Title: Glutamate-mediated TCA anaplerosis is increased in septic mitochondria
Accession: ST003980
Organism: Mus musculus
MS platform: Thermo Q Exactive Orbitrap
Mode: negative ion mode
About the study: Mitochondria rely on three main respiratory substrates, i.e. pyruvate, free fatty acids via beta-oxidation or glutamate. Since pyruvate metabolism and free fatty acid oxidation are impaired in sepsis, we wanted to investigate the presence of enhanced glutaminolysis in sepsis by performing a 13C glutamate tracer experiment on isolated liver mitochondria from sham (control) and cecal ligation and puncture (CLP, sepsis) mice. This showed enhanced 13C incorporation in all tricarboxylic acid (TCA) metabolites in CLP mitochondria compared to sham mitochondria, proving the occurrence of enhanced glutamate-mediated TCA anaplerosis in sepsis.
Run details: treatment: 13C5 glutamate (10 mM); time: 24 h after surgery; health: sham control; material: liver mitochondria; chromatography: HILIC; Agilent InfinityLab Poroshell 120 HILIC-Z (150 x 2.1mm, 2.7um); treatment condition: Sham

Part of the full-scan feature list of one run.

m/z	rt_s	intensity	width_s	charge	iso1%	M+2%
303.093	1990	2.0e5	9	-	-	-
73.059	1991	3.7e5	5	-	-	-
357.205	1991	2.7e5	7	-	-	-
439.323	1991	2.4e5	19	-	-	-
602.447	1991	2.0e5	14	-	-	-
389.247	1992	3.4e6	10	1	23	30
303.245	1993	1.5e6	8	-	-	-
399.276	1993	9.0e5	5	1	17	-
303.247	1993	4.6e5	8	-	-	-
99.926	1993	2.3e5	18	-	-	-
303.252	1993	2.0e5	9	-	-	-
88.049	1994	2.9e5	14	-	-	-
72.717	1994	2.3e5	6	-	-	-
605.456	1995	7.5e5	6	1	50	-
812.531	1995	6.4e5	50	-	-	-
742.538	1995	2.9e5	88	-	-	-
152.035	1995	2.0e5	16	-	-	-
810.526	1996	4.8e6	58	-	-	-
583.474	1996	3.8e6	6	1	41	8
527.299	1996	3.8e5	51	-	-	-
1037.787	1996	2.8e5	11	-	-	-
747.517	1996	1.4e6	42	1	45	-
764.522	1996	4.9e5	100	1	50	-
740.523	1996	3.1e5	91	1	49	-
746.512	1996	2.8e5	96	-	-	-
698.513	1996	2.1e5	41	-	-	-
87.045	1997	3.9e6	85	-	-	-
502.295	1997	2.1e6	31	-	-	-
723.516	1997	1.1e6	203	1	26	-
862.549	1997	6.2e5	45	-	-	-
112.052	1997	4.6e5	48	-	-	-
481.332	1997	4.4e5	16	1	37	41
277.878	1997	4.3e5	3	-	-	-
280.597	1997	4.1e5	7	-	-	-
862.593	1997	3.9e5	70	1	60	-
653.406	1997	3.4e5	14	1	48	-
116.929	1997	2.7e5	3	-	-	-
508.351	1997	2.3e5	26	-	-	-
504.302	1997	2.3e5	7	-	-	-
581.456	1997	2.5e6	8	1	40	8
798.563	1997	2.4e6	9	1	48	10
811.530	1997	2.3e6	57	-	-	-
611.508	1997	1.9e6	10	1	40	-
625.524	1997	1.3e6	11	-	-	-
726.596	1997	1.2e6	10	1	21	-
115.921	1997	1.2e6	39	-	-	-
280.159	1997	1.0e6	41	1	14	-
846.562	1997	7.7e5	15	1	44	-
683.547	1997	7.4e5	11	1	50	14
315.210	1997	5.3e5	6	-	-	-
766.538	1997	4.1e5	92	1	77	-
95.952	1997	3.8e5	24	-	-	-
773.532	1997	3.8e5	77	1	38	-
981.792	1997	3.5e5	10	-	-	-
893.151	1997	3.2e5	77	-	-	-
1038.800	1997	3.0e5	9	1	100	-
100.934	1997	2.9e5	25	-	-	-
70.393	1997	2.6e5	6	-	-	-
112.972	1997	2.5e5	20	-	-	-
340.204	1997	2.4e5	5	-	-	-
295.229	1997	2.4e5	9	-	-	-
317.207	1997	2.0e5	9	-	-	-
1036.785	1998	4.4e5	9	-	-	-
335.296	1998	3.8e5	11	-	-	-
848.578	1998	2.7e5	9	-	-	-
280.600	1998	2.7e5	4	-	-	-
438.360	1998	2.2e5	11	1	34	-
820.748	1998	2.0e5	9	1	58	-
895.149	1998	2.0e5	57	-	-	-
279.246	1999	8.1e5	7	1	20	-
280.230	1999	7.1e5	8	-	-	-
503.298	1999	6.4e5	28	-	-	-
364.211	1999	2.4e5	12	-	-	-
279.111	1999	2.2e5	9	-	-	-
725.593	2000	2.3e6	11	-	-	-
824.578	2000	1.2e6	38	1	49	15
626.527	2000	6.7e5	10	-	-	-
694.481	2000	4.2e5	98	1	57	-
935.655	2000	3.9e5	7	1	75	21
277.880	2000	3.1e5	9	-	-	-
629.366	2000	2.5e5	38	-	-	-
655.422	2001	1.6e6	7	1	50	14
347.221	2001	3.7e5	11	-	-	-
443.240	2001	4.4e5	13	-	-	-
279.251	2001	3.8e5	5	-	-	-
282.241	2001	2.9e5	9	-	-	-
279.243	2002	1.9e6	9	-	-	-
117.019	2002	3.0e5	18	-	-	-
691.398	2002	3.0e5	7	-	-	-
119.035	2002	1.9e5	23	-	-	-
677.620	2002	8.6e5	7	1	49	-
433.358	2002	2.9e5	11	1	25	-
722.512	2003	2.5e6	208	-	-	-
457.402	2003	1.4e6	20	-	-	-
763.586	2003	2.5e5	167	-	-	-
864.572	2003	2.3e5	42	-	-	-
792.573	2003	2.2e5	61	1	55	-
789.611	2003	2.1e5	152	1	55	-
915.525	2004	1.7e6	5	1	54	17
280.246	2004	2.5e5	9	-	-	-
397.381	2004	2.0e5	10	-	-	-
214.071	2004	9.8e5	409	-	-	-
720.496	2004	3.1e5	99	-	-	-
698.286	2006	6.3e5	8	1	39	-
458.406	2006	4.6e5	17	1	18	-
77.260	2006	3.7e5	8	-	-	-
681.296	2006	2.8e5	9	1	35	-
671.268	2007	4.0e5	9	1	38	33
355.297	2007	2.1e6	9	1	23	-
526.460	2007	4.3e5	10	-	-	-
711.306	2008	1.9e5	9	1	43	-
596.575	2008	7.7e5	20	1	45	-
681.510	2008	4.3e5	6	1	39	-
443.387	2009	5.0e5	13	1	29	-
604.463	2009	3.6e5	14	-	-	-
346.287	2009	3.0e5	9	-	-	-
299.271	2009	2.2e5	14	-	-	-
437.248	2009	3.9e5	9	1	33	-
461.292	2010	4.5e6	8	1	31	5
415.250	2010	3.5e5	8	1	29	-
309.223	2011	5.2e5	9	1	24	-
605.465	2011	3.1e5	33	-	-	-
555.351	2012	2.8e5	37	-	-	-
761.580	2012	1.8e6	183	-	-	-
628.363	2012	6.8e5	53	-	-	-
473.402	2012	2.0e5	38	-	-	-
507.373	2013	3.1e5	34	-	-	-
814.558	2013	2.7e5	174	-	-	-
158.119	2013	5.9e5	42	-	-	-
346.287	2013	4.3e5	5	-	-	-
530.327	2013	2.0e5	35	1	44	-
604.363	2014	4.2e6	36	1	33	-
159.103	2015	4.0e6	48	-	-	-
210.150	2015	1.6e6	52	-	-	-
445.355	2015	1.5e6	30	-	-	-
403.308	2015	4.4e5	33	-	-	-
437.292	2015	1.1e6	8	1	26	-
844.603	2016	7.5e5	177	-	-	-
406.309	2016	8.0e5	41	1	10	-
528.476	2017	2.2e5	24	-	-	-
339.234	2018	2.2e5	9	1	35	-
554.348	2018	9.5e5	39	-	-	-
464.333	2018	3.3e5	33	-	-	-
868.604	2019	3.4e5	182	-	-	-
358.297	2019	2.2e5	9	-	-	-
455.423	2019	3.6e5	10	1	32	-
298.276	2019	2.9e5	8	1	18	-
529.464	2020	4.4e5	38	-	-	-
845.607	2020	4.0e5	178	-	-	-
333.281	2020	3.3e5	12	1	25	-
405.305	2021	3.7e6	42	-	-	-
413.292	2021	3.5e6	8	1	24	3
669.590	2021	2.9e5	27	-	-	-
389.247	2021	2.3e5	9	-	-	-
345.284	2021	2.2e6	34	-	-	-
446.359	2021	3.2e5	34	-	-	-
332.272	2022	3.6e5	33	-	-	-
606.369	2022	2.7e5	32	-	-	-
788.542	2022	2.3e5	27	-	-	-
301.218	2023	2.1e5	29	-	-	-
455.387	2023	2.2e5	15	-	-	-
393.286	2023	2.1e5	40	-	-	-
480.311	2026	1.1e6	38	-	-	-
478.295	2026	6.2e5	32	-	-	-
736.518	2026	3.7e5	17	1	42	-
331.268	2027	2.1e6	32	-	-	-
214.182	2027	1.5e6	45	-	-	-
346.287	2027	4.4e5	15	-	-	-
815.484	2027	2.6e5	18	1	49	-
491.361	2027	2.4e5	34	1	29	-
377.274	2027	2.0e5	34	-	-	-
108.996	2027	2.0e5	26	-	-	-
346.287	2031	3.2e5	5	-	-	-
481.314	2031	2.9e5	34	-	-	-
123.012	2032	2.3e5	16	-	-	-
459.328	2034	3.3e5	17	-	-	-
463.308	2034	1.4e6	10	1	31	6
491.379	2036	2.2e5	15	-	-	-
337.237	2039	3.8e5	27	-	-	-
113.022	2040	1.5e6	31	1	4	-
96.960	2040	1.3e6	51	-	-	-
452.280	2041	1.6e6	22	1	25	-
580.363	2041	2.0e6	23	1	31	6
296.185	2041	2.0e5	26	-	-	-
329.249	2042	3.1e6	13	1	23	-
200.946	2042	4.0e5	24	-	-	-
275.011	2042	2.8e5	17	-	-	-
534.283	2042	2.3e5	17	1	25	-
289.026	2042	2.1e5	16	-	-	-
526.461	2044	3.7e5	15	1	36	-
227.091	2044	2.1e5	24	-	-	-
249.034	2044	2.0e5	19	-	-	-
493.256	2045	2.0e5	13	-	-	-
365.268	2046	2.1e6	16	1	20	3
241.106	2046	1.0e6	31	-	-	-
447.272	2046	8.4e5	15	-	-	-
181.010	2046	7.5e5	26	-	-	-
246.982	2046	5.1e5	18	-	-	-
357.014	2046	2.5e5	16	-	-	-
331.037	2046	2.3e5	16	-	-	-
